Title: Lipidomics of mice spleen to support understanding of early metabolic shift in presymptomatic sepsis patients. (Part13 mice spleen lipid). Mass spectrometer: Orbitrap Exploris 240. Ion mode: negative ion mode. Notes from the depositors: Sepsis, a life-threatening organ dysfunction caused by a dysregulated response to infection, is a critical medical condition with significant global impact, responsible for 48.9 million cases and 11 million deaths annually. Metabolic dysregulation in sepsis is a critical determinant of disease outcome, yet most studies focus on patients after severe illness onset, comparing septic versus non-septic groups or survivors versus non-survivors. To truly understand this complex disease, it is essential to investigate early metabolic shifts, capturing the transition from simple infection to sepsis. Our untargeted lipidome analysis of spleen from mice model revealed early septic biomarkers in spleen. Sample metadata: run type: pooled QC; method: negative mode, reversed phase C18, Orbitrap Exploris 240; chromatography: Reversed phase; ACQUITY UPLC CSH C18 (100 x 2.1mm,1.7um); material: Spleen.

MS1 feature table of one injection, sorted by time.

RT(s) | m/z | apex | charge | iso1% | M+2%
386 | 215.868 | 2.3e5 | - | - | -
386 | 299.002 | 2.0e5 | - | - | -
386 | 219.845 | 5.5e5 | - | - | -
386 | 788.073 | 2.7e5 | 1 | 67 | 80
386 | 892.085 | 2.0e5 | 1 | 63 | -
387 | 769.148 | 4.5e5 | 1 | 75 | -
387 | 778.044 | 3.7e5 | 1 | 61 | 91
387 | 493.242 | 2.1e5 | - | - | -
387 | 873.159 | 2.1e5 | - | - | -
388 | 221.025 | 2.4e5 | - | - | -
390 | 863.163 | 1.3e6 | 1 | 84 | 75
390 | 833.120 | 2.8e5 | - | - | -
390 | 939.161 | 2.1e5 | - | - | -
390 | 831.043 | 7.8e5 | 1 | 60 | -
391 | 762.507 | 1.8e6 | 1 | 60 | -
391 | 869.553 | 9.5e5 | 1 | 61 | -
391 | 878.076 | 8.6e5 | 1 | 55 | 49
391 | 806.040 | 6.5e5 | - | - | -
391 | 834.117 | 5.6e5 | - | - | -
392 | 773.533 | 1.7e6 | 1 | 43 | -
392 | 725.143 | 7.4e5 | - | - | -
392 | 841.070 | 6.3e5 | - | - | -
392 | 817.070 | 8.8e5 | - | - | -
392 | 754.176 | 6.2e5 | - | - | -
392 | 833.041 | 5.5e5 | - | - | -
392 | 1424.258 | 5.2e5 | - | - | -
392 | 896.081 | 4.9e5 | 1 | 69 | -
392 | 742.155 | 3.5e5 | - | - | -
392 | 782.068 | 2.8e5 | - | - | -
393 | 593.202 | 1.8e6 | 1 | 52 | 37
393 | 595.182 | 1.7e6 | 1 | 33 | -
393 | 773.068 | 1.6e6 | - | - | -
393 | 774.070 | 1.3e6 | - | - | -
393 | 775.065 | 1.3e6 | 1 | 53 | 38
393 | 751.160 | 1.0e6 | - | - | -
393 | 771.145 | 9.6e5 | 1 | 56 | 70
393 | 816.070 | 8.9e5 | - | - | -
393 | 1421.261 | 8.9e5 | 1 | 120 | 75
393 | 567.088 | 8.6e5 | - | - | -
393 | 827.100 | 8.0e5 | - | - | -
393 | 869.048 | 7.6e5 | - | - | -
393 | 876.574 | 6.2e5 | 1 | 62 | -
393 | 843.070 | 4.8e5 | - | - | -
393 | 768.188 | 4.7e5 | - | - | -
393 | 819.140 | 4.5e5 | - | - | -
393 | 766.095 | 4.4e5 | - | - | -
393 | 835.045 | 4.3e5 | - | - | -
393 | 767.131 | 3.9e5 | - | - | -
394 | 826.100 | 7.9e5 | - | - | -
394 | 849.117 | 7.1e5 | - | - | -
394 | 842.146 | 6.2e5 | 1 | 83 | 75
394 | 807.041 | 4.0e5 | - | - | -
394 | 825.058 | 3.8e5 | - | - | -
394 | 227.496 | 3.4e5 | - | - | -
394 | 740.546 | 1.7e6 | 1 | 69 | -
394 | 611.132 | 1.4e6 | 1 | 54 | 30
394 | 870.045 | 7.3e5 | - | - | -
394 | 235.926 | 4.0e5 | - | - | -
394 | 818.116 | 3.8e5 | - | - | -
395 | 724.143 | 1.5e6 | - | - | -
395 | 203.074 | 1.0e6 | - | - | -
395 | 832.092 | 8.8e5 | 1 | 39 | -
395 | 752.158 | 8.3e5 | 1 | 64 | -
395 | 868.046 | 8.2e5 | - | - | -
395 | 783.061 | 4.5e5 | - | - | -
395 | 372.901 | 3.2e5 | - | - | -
396 | 201.071 | 5.4e5 | - | - | -
396 | 783.100 | 5.0e5 | - | - | -
396 | 568.087 | 4.4e5 | - | - | -
397 | 1008.150 | 6.5e5 | - | - | -
397 | 850.113 | 4.7e5 | - | - | -
397 | 851.113 | 4.5e5 | - | - | -
397 | 502.860 | 3.8e5 | - | - | -
397 | 592.194 | 3.2e5 | - | - | -
397 | 743.139 | 2.4e5 | - | - | -
398 | 508.875 | 3.1e5 | - | - | -
398 | 570.846 | 3.0e5 | - | - | -
398 | 1010.146 | 2.8e5 | - | - | -
398 | 378.918 | 2.3e5 | - | - | -
399 | 569.195 | 6.2e5 | 1 | 41 | 70
399 | 310.931 | 3.1e5 | - | - | -
399 | 624.205 | 2.0e5 | - | - | -
399 | 600.224 | 1.5e6 | 1 | 46 | 61
399 | 877.214 | 1.3e6 | - | - | -
399 | 544.193 | 4.5e5 | 1 | 40 | -
399 | 560.212 | 3.9e5 | - | - | -
399 | 486.280 | 3.7e5 | - | - | -
399 | 554.221 | 3.4e5 | - | - | -
399 | 231.918 | 2.3e5 | - | - | -
399 | 248.960 | 2.2e5 | - | - | -
399 | 246.852 | 2.0e5 | - | - | -
399 | 241.946 | 2.0e5 | - | - | -
400 | 547.322 | 1.6e6 | 1 | 33 | 8
400 | 421.226 | 8.6e5 | 1 | 24 | -
400 | 311.169 | 8.1e5 | 1 | 19 | -
400 | 242.943 | 7.1e5 | - | - | -
400 | 325.184 | 6.6e5 | 1 | 25 | -
400 | 239.949 | 6.4e5 | - | - | -
400 | 590.333 | 6.3e5 | - | - | -
400 | 440.889 | 5.1e5 | - | - | -
400 | 288.936 | 4.3e5 | 1 | 22 | 11
400 | 599.228 | 3.8e5 | - | - | -
400 | 514.276 | 3.3e5 | - | - | -
400 | 887.670 | 3.0e5 | 1 | 54 | -
400 | 563.334 | 2.2e5 | - | - | -
400 | 227.894 | 2.0e5 | - | - | -
401 | 221.025 | 1.3e6 | - | - | -
401 | 610.254 | 9.2e5 | 1 | 42 | 34
401 | 953.122 | 8.9e5 | 1 | 95 | 85
401 | 215.868 | 7.2e5 | - | - | -
401 | 249.978 | 7.0e5 | - | - | -
401 | 531.350 | 6.6e5 | 1 | 34 | -
401 | 235.926 | 6.4e5 | - | - | -
401 | 217.866 | 4.6e5 | - | - | -
401 | 339.200 | 3.8e5 | 1 | 22 | -
401 | 371.066 | 3.2e5 | 1 | 36 | -
401 | 229.920 | 3.0e5 | - | - | -
401 | 575.357 | 3.0e5 | - | - | -
401 | 931.677 | 2.8e5 | - | - | -
401 | 566.247 | 2.8e5 | - | - | -
401 | 609.258 | 2.4e5 | - | - | -
401 | 485.273 | 2.2e5 | - | - | -
401 | 544.350 | 2.1e5 | - | - | -
401 | 225.897 | 5.8e5 | - | - | -
401 | 545.347 | 4.8e5 | - | - | -
401 | 967.174 | 4.5e5 | 1 | 96 | 85
401 | 297.047 | 4.2e5 | - | - | -
401 | 297.153 | 2.6e5 | 1 | 26 | -
401 | 241.056 | 2.0e5 | - | - | -
402 | 877.126 | 6.4e5 | 1 | 80 | 77
402 | 880.213 | 4.4e5 | 1 | 55 | 28
402 | 314.078 | 2.8e5 | - | - | -
402 | 885.549 | 2.6e5 | 1 | 55 | -
402 | 240.059 | 2.4e5 | - | - | -
402 | 597.304 | 1.9e5 | 1 | 32 | -
403 | 223.028 | 1.2e6 | - | - | -
403 | 315.075 | 2.1e5 | - | - | -
403 | 737.537 | 5.7e5 | 1 | 46 | 40
403 | 764.555 | 2.2e5 | 1 | 45 | -
404 | 313.078 | 1.2e6 | - | - | -
404 | 1013.496 | 2.1e5 | - | - | -
405 | 799.526 | 2.8e5 | 1 | 49 | -
405 | 1095.219 | 2.2e5 | 1 | 86 | 86
405 | 491.359 | 2.0e5 | - | - | -
405 | 892.488 | 3.1e5 | 1 | 64 | 25
406 | 815.553 | 1.4e6 | 1 | 44 | 16
406 | 877.523 | 8.0e5 | 1 | 49 | 15
406 | 945.510 | 4.5e5 | 1 | 52 | 17
406 | 977.133 | 4.0e5 | 1 | 95 | -
406 | 883.539 | 3.8e5 | 1 | 49 | -
406 | 805.524 | 2.4e5 | 1 | 40 | 43
406 | 820.065 | 2.0e5 | - | - | -
407 | 962.079 | 7.0e5 | 1 | 75 | 59
407 | 818.067 | 2.1e5 | - | - | -
407 | 954.049 | 4.6e5 | 1 | 60 | -
407 | 853.136 | 2.9e5 | 1 | 75 | 98
407 | 799.137 | 2.8e5 | 1 | 70 | -
408 | 933.127 | 9.3e5 | 1 | 52 | 42
408 | 909.550 | 7.7e5 | 1 | 51 | 20
408 | 976.132 | 4.9e5 | - | - | -
408 | 952.050 | 4.1e5 | 1 | 86 | -
408 | 803.195 | 3.1e5 | 1 | 81 | 58
408 | 840.532 | 2.0e5 | - | - | -
409 | 980.517 | 3.6e5 | 1 | 59 | 24
409 | 1048.504 | 1.9e5 | - | - | -
410 | 738.507 | 7.5e5 | 1 | 40 | -
410 | 918.547 | 6.5e5 | 1 | 50 | 21
410 | 801.128 | 3.2e5 | 1 | 72 | -
410 | 875.145 | 3.1e5 | 1 | 62 | -
410 | 970.100 | 2.2e5 | - | - | -
410 | 986.533 | 1.9e5 | 1 | 51 | -
411 | 929.132 | 1.0e6 | 1 | 76 | 99
411 | 950.176 | 3.0e5 | - | - | -
412 | 956.150 | 8.0e5 | 1 | 89 | 78
412 | 770.512 | 1.0e6 | 1 | 48 | 17
412 | 1038.078 | 7.8e5 | 1 | 87 | 75
412 | 947.177 | 6.4e5 | 1 | 87 | 73
412 | 966.103 | 5.7e5 | 1 | 71 | 92
413 | 1028.050 | 1.1e6 | 1 | 86 | 98
413 | 1011.129 | 9.6e5 | 1 | 51 | 29
413 | 1020.019 | 4.5e5 | 1 | 77 | 60
413 | 958.072 | 4.3e5 | 1 | 74 | 62
413 | 956.073 | 3.2e5 | 1 | 81 | -
414 | 1018.022 | 3.7e5 | 1 | 84 | -
414 | 818.516 | 3.1e5 | 1 | 49 | 14
414 | 341.049 | 2.9e5 | - | - | -
416 | 261.892 | 2.1e5 | - | - | -
418 | 810.528 | 3.1e5 | 1 | 50 | 21
419 | 205.840 | 3.9e5 | - | - | -
419 | 1102.067 | 2.4e5 | 1 | 91 | -
419 | 1026.067 | 2.1e5 | 1 | 88 | -
420 | 1104.067 | 2.7e5 | 1 | 65 | 46
420 | 782.637 | 1.3e6 | 1 | 46 | 13
421 | 221.842 | 5.5e5 | - | - | -
421 | 1083.156 | 3.0e5 | 1 | 70 | 57
421 | 1081.166 | 2.4e5 | 1 | 93 | -
421 | 788.522 | 1.9e5 | 1 | 44 | -
422 | 876.575 | 1.3e6 | 1 | 52 | 15
422 | 219.845 | 7.9e5 | - | - | -
422 | 879.124 | 4.4e5 | 1 | 63 | 33
